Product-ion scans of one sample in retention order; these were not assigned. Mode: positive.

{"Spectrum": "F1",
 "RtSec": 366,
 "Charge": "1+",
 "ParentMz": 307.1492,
 "mz": [175.0392, 187.0387, 189.0551, 271.1329, 289.1442],
 "intensity": [12, 4, 3, 11, 100]}

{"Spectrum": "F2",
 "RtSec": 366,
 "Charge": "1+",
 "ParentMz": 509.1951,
 "mz": [191.0810, 200.0943, 255.0767, 255.1124, 273.0869, 283.1070, 284.1144, 285.1234, 301.1183, 397.1285, 423.1435, 429.1547, 441.1550, 455.1704, 473.1820, 474.1893, 491.1909, 509.2027],
 "intensity": [12, 9, 4, 41, 7, 22, 6, 6, 7, 3, 11, 2, 40, 15, 100, 56, 6, 95]}

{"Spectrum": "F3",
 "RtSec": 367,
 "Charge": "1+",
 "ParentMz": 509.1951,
 "mz": [56.0495, 120.0442, 191.0813, 200.0943, 213.1024, 255.0747, 255.1128, 283.1075, 284.1155, 285.1242, 301.1174, 367.1178, 395.1493, 397.1293, 423.1452, 441.1563, 473.1802, 474.1900],
 "intensity": [4, 4, 20, 27, 12, 4, 100, 10, 26, 4, 10, 7, 4, 7, 32, 16, 5, 8]}

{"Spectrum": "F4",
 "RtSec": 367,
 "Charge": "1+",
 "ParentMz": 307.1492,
 "mz": [175.0392, 187.0388, 201.0546, 271.1330, 289.1439],
 "intensity": [11, 4, 2, 13, 100]}

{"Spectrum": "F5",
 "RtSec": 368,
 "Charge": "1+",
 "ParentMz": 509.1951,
 "mz": [120.0438, 191.0810, 200.0944, 213.1026, 241.0588, 255.0746, 255.1129, 256.1183, 283.1062, 284.1150, 285.1223, 301.1177, 367.1184, 397.1298, 423.1447, 441.1554, 473.1810, 474.1890],
 "intensity": [4, 16, 30, 16, 4, 6, 100, 4, 12, 25, 9, 13, 6, 8, 32, 15, 5, 7]}

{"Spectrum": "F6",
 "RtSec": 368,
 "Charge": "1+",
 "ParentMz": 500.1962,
 "mz": [256.0939, 359.0793, 377.0904, 418.1159, 456.2138, 457.2125, 500.2033],
 "intensity": [12, 3, 6, 9, 18, 1, 100]}

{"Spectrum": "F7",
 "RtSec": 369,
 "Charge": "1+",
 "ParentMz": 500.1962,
 "mz": [256.0941, 289.1441, 313.0732, 315.0851, 331.0826, 347.1356, 359.0793, 377.0883, 394.1277, 456.2137, 500.2027],
 "intensity": [100, 3, 4, 2, 9, 2, 31, 9, 2, 41, 52]}

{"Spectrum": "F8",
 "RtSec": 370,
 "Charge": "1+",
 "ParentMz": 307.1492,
 "mz": [175.0390, 187.0383, 271.1324, 289.1439],
 "intensity": [11, 4, 13, 100]}

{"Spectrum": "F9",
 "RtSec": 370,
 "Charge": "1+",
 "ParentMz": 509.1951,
 "mz": [189.0603, 191.0804, 200.0943, 213.1024, 255.1129, 273.0884, 283.1059, 285.1209, 301.1170, 367.1133, 423.1452, 429.1557, 441.1561, 455.1700, 473.1807, 474.1887, 491.1912, 509.2015],
 "intensity": [4, 14, 8, 3, 48, 6, 31, 8, 8, 3, 11, 6, 46, 17, 87, 47, 9, 100]}

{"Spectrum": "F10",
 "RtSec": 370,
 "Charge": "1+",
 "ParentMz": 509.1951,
 "mz": [120.0440, 189.0651, 191.0812, 200.0945, 213.1010, 255.0755, 255.1125, 257.1283, 283.1074, 284.1158, 285.1220, 301.1173, 367.1207, 397.1276, 423.1449, 441.1552, 473.1823, 474.1896],
 "intensity": [8, 8, 27, 39, 16, 8, 100, 7, 10, 27, 13, 24, 11, 10, 40, 23, 6, 10]}

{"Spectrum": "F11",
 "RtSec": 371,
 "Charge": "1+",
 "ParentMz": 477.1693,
 "mz": [191.0803, 197.1066, 200.0931, 213.1023, 225.1027, 241.0957, 269.1273, 270.0987, 287.1022, 330.1235, 371.1506, 390.0970, 397.1648, 415.1755, 416.1745, 459.1636, 460.1740, 477.1761],
 "intensity": [18, 72, 10, 12, 39, 7, 13, 9, 5, 4, 11, 4, 15, 65, 4, 13, 38, 100]}

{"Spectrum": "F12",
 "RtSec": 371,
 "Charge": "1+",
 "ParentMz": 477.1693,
 "mz": [56.0493, 156.0803, 191.0806, 197.0703, 197.1072, 199.0844, 200.0940, 213.1023, 225.1024, 226.1098, 241.0971, 261.0863, 269.1277, 270.0988, 287.1010, 330.1240, 397.1641, 460.1723],
 "intensity": [3, 5, 14, 5, 100, 3, 19, 21, 14, 3, 7, 3, 3, 19, 9, 3, 5, 3]}

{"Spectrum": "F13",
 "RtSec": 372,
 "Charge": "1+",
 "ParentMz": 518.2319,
 "mz": [213.1025, 228.0769, 440.1714, 441.1729, 500.2281],
 "intensity": [28, 3, 100, 2, 19]}

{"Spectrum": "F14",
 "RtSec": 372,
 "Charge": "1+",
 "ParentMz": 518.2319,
 "mz": [185.1079, 213.1023, 228.0758, 440.1707],
 "intensity": [2, 100, 11, 18]}

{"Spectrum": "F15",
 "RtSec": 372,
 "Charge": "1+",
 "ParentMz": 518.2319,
 "mz": [168.0812, 185.1077, 213.1024, 228.0763, 240.0779],
 "intensity": [2, 100, 71, 11, 2]}

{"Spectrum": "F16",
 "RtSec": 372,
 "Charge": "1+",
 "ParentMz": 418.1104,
 "mz": [81.0696, 176.9803, 233.0917, 241.0846, 246.9901, 287.0851, 313.0750, 331.0849, 331.2578, 359.0799, 361.2107, 377.0905, 397.1802],
 "intensity": [22, 5, 4, 5, 16, 12, 10, 37, 2, 100, 3, 75, 13]}

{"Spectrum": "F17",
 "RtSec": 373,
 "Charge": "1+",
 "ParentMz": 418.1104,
 "mz": [84.9586, 220.9748, 225.0623, 228.9787, 241.0843, 248.9706, 269.0863, 269.3319, 274.9880, 276.0371, 287.0918, 313.0736, 315.0894, 331.0858, 348.1090, 359.0784, 377.1244, 397.6763],
 "intensity": [19, 13, 7, 11, 20, 18, 15, 7, 8, 10, 38, 30, 4, 33, 8, 100, 6, 16]}

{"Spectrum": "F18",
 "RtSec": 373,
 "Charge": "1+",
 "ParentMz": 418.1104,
 "mz": [80.9663, 84.9592, 112.0769, 128.9740, 160.9936, 189.9877, 202.0889, 203.9743, 213.0930, 213.9920, 217.0914, 230.0250, 241.0201, 241.0953, 258.0796, 287.0921, 313.0693, 348.1026],
 "intensity": [15, 100, 11, 7, 11, 14, 13, 17, 8, 8, 9, 10, 7, 8, 14, 8, 17, 8]}

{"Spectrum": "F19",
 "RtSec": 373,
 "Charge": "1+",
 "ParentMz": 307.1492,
 "mz": [175.0392, 187.0384, 189.0544, 271.1328, 289.1443],
 "intensity": [11, 4, 2, 14, 100]}

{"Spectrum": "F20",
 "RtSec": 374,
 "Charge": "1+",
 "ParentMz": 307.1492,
 "mz": [175.0392, 187.0384, 189.0546, 271.1330, 289.1445],
 "intensity": [12, 4, 3, 15, 100]}

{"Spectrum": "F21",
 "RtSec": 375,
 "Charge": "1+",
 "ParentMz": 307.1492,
 "mz": [175.0389, 187.0391, 189.0541, 271.1324, 289.1435],
 "intensity": [11, 4, 3, 12, 100]}

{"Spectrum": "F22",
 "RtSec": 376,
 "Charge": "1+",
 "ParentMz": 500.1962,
 "mz": [213.1023, 256.0946, 287.0943, 308.0196, 313.0694, 315.0897, 331.0847, 359.0792, 360.0779, 377.0898, 456.2132, 457.2196, 500.2017],
 "intensity": [6, 83, 2, 3, 3, 3, 26, 100, 3, 19, 31, 2, 28]}

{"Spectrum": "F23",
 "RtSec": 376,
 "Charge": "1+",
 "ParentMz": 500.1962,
 "mz": [67.0156, 84.9591, 124.1182, 148.0319, 175.9800, 176.9844, 185.1032, 199.0443, 243.0097, 248.9704, 256.0941, 269.0835, 287.0963, 295.0629, 313.0748, 315.0903, 331.0814, 359.0793],
 "intensity": [8, 83, 7, 8, 10, 8, 8, 7, 10, 21, 54, 30, 61, 10, 100, 9, 19, 41]}

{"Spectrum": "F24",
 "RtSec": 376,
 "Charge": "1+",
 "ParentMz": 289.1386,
 "mz": [55.0548, 119.0877, 174.9943, 175.0396, 177.0210, 187.0395, 191.0373, 201.0548, 203.0726, 207.0674, 215.0753, 229.0822, 261.1490, 271.1327],
 "intensity": [8, 13, 8, 100, 4, 39, 4, 9, 11, 8, 4, 4, 5, 74]}

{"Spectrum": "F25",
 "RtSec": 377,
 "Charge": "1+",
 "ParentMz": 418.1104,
 "mz": [269.0826, 277.1445, 313.0751, 331.0825, 359.0821, 359.9902, 377.0943, 397.1771, 397.6800],
 "intensity": [9, 9, 16, 59, 100, 5, 44, 26, 18]}

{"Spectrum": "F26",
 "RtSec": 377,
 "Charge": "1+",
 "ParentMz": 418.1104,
 "mz": [158.1040, 248.9696, 259.0412, 269.0828, 287.0934, 313.0757, 331.0873, 341.0521, 359.0804, 376.1215, 397.1806, 397.6783],
 "intensity": [9, 18, 20, 22, 35, 47, 14, 2, 100, 2, 5, 12]}

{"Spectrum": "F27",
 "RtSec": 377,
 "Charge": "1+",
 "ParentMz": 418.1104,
 "mz": [56.9642, 84.9587, 107.0486, 147.0110, 162.0746, 172.0170, 175.9787, 189.9925, 200.9883, 203.9702, 211.0396, 223.0858, 240.9811, 248.9704, 269.0856, 302.0742, 313.0751, 396.1001],
 "intensity": [13, 100, 7, 13, 12, 8, 10, 7, 18, 9, 9, 6, 7, 9, 18, 8, 8, 11]}

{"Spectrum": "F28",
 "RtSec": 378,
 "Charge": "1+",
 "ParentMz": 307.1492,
 "mz": [175.0388, 187.0394, 189.0548, 271.1328, 289.1438],
 "intensity": [11, 4, 4, 12, 100]}

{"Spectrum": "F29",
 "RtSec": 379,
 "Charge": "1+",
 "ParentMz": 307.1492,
 "mz": [175.0391, 187.0381, 189.0549, 201.0546, 271.1328, 289.1438],
 "intensity": [11, 5, 3, 3, 12, 100]}

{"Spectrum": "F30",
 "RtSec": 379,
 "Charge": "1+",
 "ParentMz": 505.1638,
 "mz": [173.0711, 183.0918, 197.0705, 199.0865, 211.0863, 233.0921, 256.0846, 273.0877, 303.0972, 355.1555, 383.1501, 384.1548, 409.1273, 425.1596, 427.1387, 443.1709, 487.1612, 488.1685],
 "intensity": [9, 67, 13, 10, 28, 100, 7, 11, 9, 5, 51, 9, 7, 7, 6, 42, 21, 32]}

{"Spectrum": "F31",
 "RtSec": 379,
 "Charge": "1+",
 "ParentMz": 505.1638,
 "mz": [173.0704, 183.0918, 186.0785, 197.0705, 199.0866, 211.0867, 212.0953, 227.0806, 233.0921, 243.0770, 256.0846, 273.0870, 303.0973, 355.1539, 369.1342, 383.1499, 384.1555, 409.1290],
 "intensity": [20, 100, 6, 13, 22, 7, 3, 10, 29, 3, 8, 9, 4, 5, 5, 8, 3, 3]}

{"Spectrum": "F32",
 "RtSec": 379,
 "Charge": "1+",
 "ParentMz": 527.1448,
 "mz": [137.0933, 179.1062, 208.0582, 255.0736, 269.0542, 295.0695, 325.0829, 383.1451, 395.1187, 423.1458, 465.1530, 483.1621, 495.6998, 500.0136, 509.1444, 509.2370, 510.1344, 527.1522],
 "intensity": [4, 4, 9, 29, 3, 14, 10, 3, 3, 3, 14, 93, 5, 5, 19, 5, 4, 100]}

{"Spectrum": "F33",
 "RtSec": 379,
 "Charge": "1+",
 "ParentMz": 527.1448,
 "mz": [210.0382, 243.1766, 255.0733, 265.0703, 269.0555, 278.0678, 295.0694, 301.1138, 312.0674, 339.3514, 355.1539, 383.1475, 423.1388, 465.1542, 483.1627, 484.1694, 509.1337, 527.1459],
 "intensity": [7, 5, 43, 10, 18, 9, 14, 6, 5, 6, 7, 5, 6, 12, 100, 7, 7, 9]}

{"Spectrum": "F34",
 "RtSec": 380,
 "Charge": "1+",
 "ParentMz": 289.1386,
 "mz": [97.0999, 157.0281, 163.0364, 163.0705, 175.0393, 187.0384, 189.0551, 201.0552, 205.1169, 215.0698, 269.1221, 271.1333],
 "intensity": [9, 7, 7, 6, 100, 16, 10, 19, 10, 21, 7, 98]}

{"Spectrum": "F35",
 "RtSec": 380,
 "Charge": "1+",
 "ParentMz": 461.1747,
 "mz": [42.0330, 77.0142, 159.0688, 173.0698, 183.0910, 201.1026, 203.0787, 211.0872, 213.0981, 229.0977, 230.1016, 233.0920, 332.1382, 379.1031, 383.1486, 419.1714, 443.1893, 461.1790],
 "intensity": [5, 5, 3, 3, 16, 8, 3, 6, 3, 100, 5, 17, 11, 3, 3, 3, 4, 85]}

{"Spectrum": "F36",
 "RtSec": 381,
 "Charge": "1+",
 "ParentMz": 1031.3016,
 "mz": [195.0468, 211.0847, 254.0587, 255.0739, 269.0568, 278.0627, 295.0682, 312.0675, 395.1169, 398.1256, 410.1512, 441.1261, 465.1494, 483.1623, 484.1687, 509.1405, 510.1464, 527.1503],
 "intensity": [4, 5, 3, 39, 4, 3, 8, 4, 5, 6, 3, 4, 19, 100, 4, 17, 5, 32]}

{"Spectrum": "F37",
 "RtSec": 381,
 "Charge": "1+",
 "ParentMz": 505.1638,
 "mz": [173.0716, 183.0916, 197.0695, 199.0854, 211.0858, 227.0823, 233.0915, 273.0860, 303.0964, 355.1529, 383.1497, 384.1567, 425.1636, 427.1409, 443.1703, 487.1615, 488.1681, 505.1709],
 "intensity": [6, 47, 12, 8, 24, 6, 57, 10, 6, 7, 43, 5, 4, 5, 35, 15, 33, 100]}

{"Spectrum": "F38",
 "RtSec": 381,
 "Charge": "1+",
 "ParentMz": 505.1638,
 "mz": [156.0800, 173.0707, 183.0916, 186.0789, 197.0717, 199.0867, 211.0869, 227.0802, 233.0919, 256.0842, 273.0866, 312.1111, 355.1549, 369.1338, 383.1504, 409.1305, 443.1699, 488.1611],
 "intensity": [3, 18, 100, 5, 10, 30, 5, 11, 27, 4, 9, 4, 4, 8, 11, 4, 3, 5]}

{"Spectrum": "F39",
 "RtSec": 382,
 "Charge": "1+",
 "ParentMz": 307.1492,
 "mz": [175.0390, 187.0388, 189.0541, 201.0544, 271.1322, 289.1438],
 "intensity": [14, 5, 2, 3, 10, 100]}

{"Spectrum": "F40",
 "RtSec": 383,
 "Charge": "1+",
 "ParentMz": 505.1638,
 "mz": [173.0686, 183.0920, 197.0706, 199.0852, 211.0853, 227.0837, 233.0916, 273.0868, 303.0970, 355.1542, 383.1488, 384.1552, 425.1610, 443.1688, 445.1466, 487.1588, 488.1674, 505.1705],
 "intensity": [6, 55, 9, 9, 40, 3, 54, 10, 9, 5, 46, 9, 10, 27, 5, 16, 34, 100]}

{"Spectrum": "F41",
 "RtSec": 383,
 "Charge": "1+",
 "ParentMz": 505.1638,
 "mz": [173.0707, 183.0912, 186.0792, 197.0701, 199.0861, 211.0859, 227.0821, 233.0920, 243.0763, 256.0839, 273.0884, 303.0963, 314.1285, 355.1553, 358.1172, 369.1340, 383.1482, 409.1286],
 "intensity": [27, 100, 5, 23, 27, 10, 8, 40, 9, 9, 8, 7, 6, 6, 5, 7, 9, 5]}

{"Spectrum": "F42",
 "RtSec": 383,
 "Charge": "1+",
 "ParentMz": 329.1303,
 "mz": [43.0545, 75.0254, 98.9822, 174.9902, 311.0544, 311.1274],
 "intensity": [2, 18, 13, 20, 7, 100]}

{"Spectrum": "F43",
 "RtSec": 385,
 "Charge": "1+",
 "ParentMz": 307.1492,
 "mz": [175.0386, 187.0379, 189.0545, 201.0538, 271.1326, 289.1438],
 "intensity": [11, 5, 2, 3, 12, 100]}

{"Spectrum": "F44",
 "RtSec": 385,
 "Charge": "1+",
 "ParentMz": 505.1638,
 "mz": [173.0705, 183.0917, 197.0703, 199.0875, 211.0867, 233.0920, 255.0773, 256.0848, 273.0863, 303.0963, 383.1501, 384.1582, 409.1299, 425.1597, 427.1382, 443.1713, 487.1596, 488.1685],
 "intensity": [5, 68, 9, 13, 21, 93, 3, 15, 7, 5, 51, 6, 6, 7, 8, 56, 27, 100]}

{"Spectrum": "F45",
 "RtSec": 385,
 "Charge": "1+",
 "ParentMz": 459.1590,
 "mz": [58.0647, 183.0911, 185.1072, 189.0658, 199.1193, 213.1022, 227.1162, 229.0612, 241.0606, 243.1127, 259.0704, 271.1075, 369.1705, 397.1663, 413.1609, 431.1690, 441.1542, 459.1648],
 "intensity": [9, 6, 9, 3, 4, 72, 3, 15, 14, 52, 6, 100, 28, 30, 6, 6, 6, 18]}

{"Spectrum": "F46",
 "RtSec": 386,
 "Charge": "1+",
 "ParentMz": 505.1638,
 "mz": [173.0703, 183.0918, 197.0707, 199.0860, 211.0861, 227.0819, 233.0921, 256.0838, 273.0867, 303.0965, 383.1502, 384.1546, 409.1294, 425.1600, 427.1407, 443.1713, 487.1604, 488.1689],
 "intensity": [6, 44, 3, 7, 23, 4, 86, 14, 10, 4, 49, 3, 5, 4, 5, 43, 19, 100]}

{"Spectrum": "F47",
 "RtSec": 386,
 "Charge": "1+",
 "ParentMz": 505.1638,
 "mz": [171.0901, 173.0706, 183.0918, 186.0785, 197.0704, 199.0863, 211.0858, 227.0813, 233.0922, 256.0844, 273.0863, 355.1542, 358.1185, 383.1502, 409.1287, 488.1672],
 "intensity": [2, 19, 100, 5, 12, 34, 7, 7, 42, 26, 5, 7, 2, 10, 4, 4]}

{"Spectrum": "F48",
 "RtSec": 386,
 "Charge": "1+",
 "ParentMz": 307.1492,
 "mz": [175.0389, 187.0381, 189.0549, 201.0532, 271.1324, 289.1436],
 "intensity": [11, 5, 2, 2, 12, 100]}

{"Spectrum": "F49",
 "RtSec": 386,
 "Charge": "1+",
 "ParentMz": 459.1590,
 "mz": [213.1018, 229.0605, 241.0602, 243.1133, 271.1064, 369.1659, 377.0871, 397.1650, 431.1690, 441.1546],
 "intensity": [100, 66, 10, 19, 99, 13, 5, 76, 8, 38]}

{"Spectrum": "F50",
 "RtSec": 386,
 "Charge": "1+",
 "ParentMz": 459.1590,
 "mz": [58.0647, 183.0915, 185.1072, 189.0654, 213.1024, 215.0803, 227.1162, 229.0604, 241.0595, 243.1124, 259.0701, 271.1075, 272.1101, 369.1697, 397.1651, 431.1689, 441.1529, 459.1648],
 "intensity": [10, 5, 12, 4, 96, 5, 4, 16, 11, 66, 4, 100, 4, 24, 36, 5, 7, 23]}

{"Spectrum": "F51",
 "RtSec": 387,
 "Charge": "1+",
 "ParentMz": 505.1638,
 "mz": [173.0709, 183.0919, 197.0704, 199.0869, 211.0865, 227.0810, 233.0923, 256.0840, 273.0872, 355.1548, 383.1503, 384.1541, 409.1296, 425.1599, 427.1394, 443.1713, 487.1612, 488.1698],
 "intensity": [6, 46, 5, 8, 24, 4, 97, 12, 9, 3, 50, 3, 6, 4, 5, 55, 19, 100]}

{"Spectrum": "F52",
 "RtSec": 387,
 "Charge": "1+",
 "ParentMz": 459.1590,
 "mz": [183.0908, 185.1088, 199.0884, 213.1022, 229.0613, 241.0597, 243.1118, 259.0713, 271.1074, 369.1695, 397.1655, 415.1783, 431.1640, 441.1568],
 "intensity": [6, 16, 6, 100, 46, 18, 13, 8, 95, 8, 83, 4, 6, 37]}

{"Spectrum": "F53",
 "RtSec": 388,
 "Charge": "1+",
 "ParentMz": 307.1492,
 "mz": [175.0393, 187.0390, 189.0556, 201.0540, 271.1325, 289.1437],
 "intensity": [14, 4, 3, 2, 13, 100]}

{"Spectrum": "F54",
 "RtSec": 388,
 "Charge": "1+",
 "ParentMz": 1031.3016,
 "mz": [183.0914, 208.0591, 255.0739, 256.0728, 265.0703, 269.0486, 278.0647, 295.0692, 325.0783, 383.1507, 405.1317, 449.1206, 465.1540, 483.1662, 484.1603, 509.1418, 510.1430, 527.1533],
 "intensity": [3, 3, 100, 3, 3, 2, 4, 28, 32, 6, 4, 3, 59, 20, 3, 57, 6, 73]}

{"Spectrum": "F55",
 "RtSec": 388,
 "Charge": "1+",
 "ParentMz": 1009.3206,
 "mz": [183.0918, 211.0851, 233.0916, 383.1495, 443.1711, 487.1578, 488.1672, 505.1711, 506.1719],
 "intensity": [5, 3, 12, 10, 29, 9, 34, 100, 7]}

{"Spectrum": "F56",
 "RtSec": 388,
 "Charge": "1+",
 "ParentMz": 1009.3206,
 "mz": [173.0706, 183.0916, 197.0715, 199.0864, 211.0859, 227.0810, 233.0921, 256.0839, 273.0875, 355.1537, 358.1189, 383.1508, 409.1294, 425.1577, 443.1729, 487.1585, 488.1681, 505.1673],
 "intensity": [14, 100, 7, 23, 22, 8, 69, 24, 4, 6, 4, 22, 11, 4, 9, 5, 28, 7]}

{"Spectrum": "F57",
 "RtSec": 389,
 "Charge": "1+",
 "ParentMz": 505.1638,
 "mz": [173.0708, 183.0919, 186.0784, 197.0693, 199.0870, 211.0863, 227.0800, 233.0925, 256.0844, 273.0853, 303.0979, 383.1508, 409.1295, 427.1403, 443.1707, 487.1597, 488.1689, 505.1713],
 "intensity": [6, 52, 5, 6, 8, 27, 4, 95, 14, 10, 4, 48, 7, 4, 59, 20, 100, 74]}

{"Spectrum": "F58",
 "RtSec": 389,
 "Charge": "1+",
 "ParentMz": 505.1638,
 "mz": [173.0709, 183.0921, 186.0787, 197.0707, 199.0861, 211.0864, 227.0808, 230.0679, 233.0923, 256.0851, 273.0874, 314.1285, 355.1554, 358.1174, 369.1349, 383.1501, 409.1297, 488.1671],
 "intensity": [19, 100, 4, 12, 30, 7, 7, 3, 45, 25, 9, 4, 7, 2, 3, 9, 6, 5]}

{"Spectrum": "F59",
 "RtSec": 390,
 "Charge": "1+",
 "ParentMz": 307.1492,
 "mz": [175.0393, 187.0386, 189.0556, 261.1487, 271.1329, 289.1435],
 "intensity": [12, 4, 2, 3, 12, 100]}

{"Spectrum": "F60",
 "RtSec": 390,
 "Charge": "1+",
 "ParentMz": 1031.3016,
 "mz": [255.0739, 265.0692, 278.0669, 279.0689, 295.0686, 312.0665, 325.0786, 391.1213, 405.1326, 440.1193, 449.1195, 465.1505, 466.1594, 483.1640, 509.1416, 510.1495, 527.1519, 528.1530],
 "intensity": [100, 3, 4, 2, 14, 2, 27, 3, 2, 3, 4, 39, 3, 23, 45, 3, 51, 5]}

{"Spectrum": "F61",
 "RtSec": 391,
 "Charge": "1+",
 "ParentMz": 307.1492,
 "mz": [175.0392, 187.0386, 189.0547, 271.1330, 289.1436],
 "intensity": [13, 5, 3, 10, 100]}

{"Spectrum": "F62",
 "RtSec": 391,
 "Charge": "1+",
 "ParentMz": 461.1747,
 "mz": [144.0800, 160.0757, 176.0691, 183.0916, 199.0836, 211.0847, 228.1121, 229.0975, 233.0910, 314.1276, 355.1535, 373.1683, 374.1517, 383.1511, 401.1633, 401.6565, 419.1686, 461.1812],
 "intensity": [3, 4, 3, 17, 5, 5, 3, 46, 9, 5, 4, 6, 3, 4, 5, 3, 4, 100]}

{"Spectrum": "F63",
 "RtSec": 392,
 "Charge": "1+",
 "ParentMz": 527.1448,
 "mz": [255.0704, 269.0542, 307.1528, 313.2708, 325.0775, 397.1322, 423.1436, 425.9872, 427.0866, 464.5286, 465.1539, 466.1614, 483.1626, 483.4063, 506.1843, 509.1408, 509.4631, 510.1292],
 "intensity": [35, 7, 16, 7, 66, 7, 9, 7, 11, 12, 47, 6, 44, 6, 21, 100, 6, 11]}

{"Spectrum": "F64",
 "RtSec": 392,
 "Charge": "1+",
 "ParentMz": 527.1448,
 "mz": [186.0780, 195.0519, 207.0918, 209.0661, 247.1380, 254.0644, 255.0738, 265.0581, 269.0489, 295.0693, 325.0818, 405.1341, 437.1558, 465.1494, 483.1649, 495.1564, 495.2795, 509.1441],
 "intensity": [9, 10, 10, 17, 9, 12, 100, 12, 9, 15, 20, 11, 12, 25, 22, 13, 9, 46]}

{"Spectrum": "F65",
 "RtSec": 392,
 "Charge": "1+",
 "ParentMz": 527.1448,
 "mz": [159.0665, 168.0825, 184.1027, 197.0713, 208.0580, 238.0996, 255.0738, 271.1331, 275.1830, 353.1034, 358.1491, 365.1309, 443.1122],
 "intensity": [55, 26, 8, 17, 21, 4, 100, 15, 14, 29, 18, 6, 3]}

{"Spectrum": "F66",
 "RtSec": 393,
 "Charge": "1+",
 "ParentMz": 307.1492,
 "mz": [175.0390, 187.0383, 189.0548, 201.0542, 271.1327, 289.1436],
 "intensity": [14, 3, 3, 2, 12, 100]}

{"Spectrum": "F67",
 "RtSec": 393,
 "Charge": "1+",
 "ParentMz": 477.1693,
 "mz": [197.0707, 200.0938, 213.1020, 397.1654, 413.1602, 441.1560, 442.1633, 459.1655],
 "intensity": [5, 4, 16, 5, 4, 100, 24, 6]}

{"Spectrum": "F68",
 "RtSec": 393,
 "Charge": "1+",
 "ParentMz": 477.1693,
 "mz": [172.0987, 173.0704, 183.0920, 185.1066, 195.0906, 197.0706, 198.0760, 200.0935, 213.1025, 223.1220, 241.0608, 369.1712, 395.1484, 397.1656, 413.1602, 423.1461, 441.1550, 442.1600],
 "intensity": [6, 6, 5, 3, 3, 31, 2, 11, 100, 3, 6, 10, 5, 10, 20, 7, 23, 5]}

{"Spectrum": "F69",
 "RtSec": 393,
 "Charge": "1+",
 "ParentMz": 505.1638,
 "mz": [173.0711, 183.0917, 188.7990, 199.0845, 211.0866, 233.0921, 256.0843, 273.0889, 358.1178, 383.1516, 384.1591, 409.1297, 427.1377, 443.1704, 444.1751, 487.1596, 488.1693, 505.1711],
 "intensity": [13, 54, 6, 16, 29, 100, 12, 13, 6, 36, 6, 12, 8, 60, 6, 21, 89, 77]}

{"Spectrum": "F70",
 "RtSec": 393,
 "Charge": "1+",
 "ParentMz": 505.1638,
 "mz": [158.0564, 173.0706, 183.0919, 184.0945, 188.0720, 197.0702, 199.0871, 211.0860, 227.0835, 233.0917, 256.0839, 273.0873, 355.1573, 383.1497, 409.1292, 427.1373, 443.1700, 488.1701],
 "intensity": [3, 18, 100, 3, 4, 9, 32, 7, 11, 40, 26, 10, 7, 7, 7, 7, 3, 4]}

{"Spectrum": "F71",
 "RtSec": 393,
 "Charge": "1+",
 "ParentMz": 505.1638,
 "mz": [129.0684, 130.0639, 155.0723, 156.0808, 158.0836, 169.0777, 171.0907, 173.0703, 182.0837, 183.0912, 188.0705, 197.0700, 199.0869, 209.0671, 210.0774, 227.0813, 228.0905, 256.0846],
 "intensity": [6, 10, 12, 35, 7, 7, 43, 57, 19, 100, 9, 20, 40, 6, 27, 11, 10, 7]}

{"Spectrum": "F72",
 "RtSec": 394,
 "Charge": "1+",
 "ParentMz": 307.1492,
 "mz": [175.0391, 187.0389, 189.0553, 201.0544, 271.1329, 289.1441],
 "intensity": [11, 3, 3, 2, 11, 100]}

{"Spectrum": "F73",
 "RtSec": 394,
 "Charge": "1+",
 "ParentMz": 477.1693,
 "mz": [197.0703, 200.0958, 213.1024, 397.1655, 413.1606, 423.1445, 441.1562, 442.1624, 459.1647],
 "intensity": [4, 2, 17, 4, 5, 4, 100, 28, 5]}

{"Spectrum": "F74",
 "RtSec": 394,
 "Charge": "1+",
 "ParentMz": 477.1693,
 "mz": [172.0994, 173.0705, 183.0925, 185.1072, 197.0708, 200.0947, 201.1027, 213.1026, 214.1034, 241.0597, 312.1128, 369.1707, 395.1505, 397.1652, 413.1611, 423.1438, 441.1551, 442.1597],
 "intensity": [6, 4, 4, 3, 22, 16, 4, 100, 5, 10, 3, 13, 5, 8, 22, 8, 28, 3]}

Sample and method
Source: Penicillium atrosanguineum
MS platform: 6545 Q-TOF LC/MS
Preparation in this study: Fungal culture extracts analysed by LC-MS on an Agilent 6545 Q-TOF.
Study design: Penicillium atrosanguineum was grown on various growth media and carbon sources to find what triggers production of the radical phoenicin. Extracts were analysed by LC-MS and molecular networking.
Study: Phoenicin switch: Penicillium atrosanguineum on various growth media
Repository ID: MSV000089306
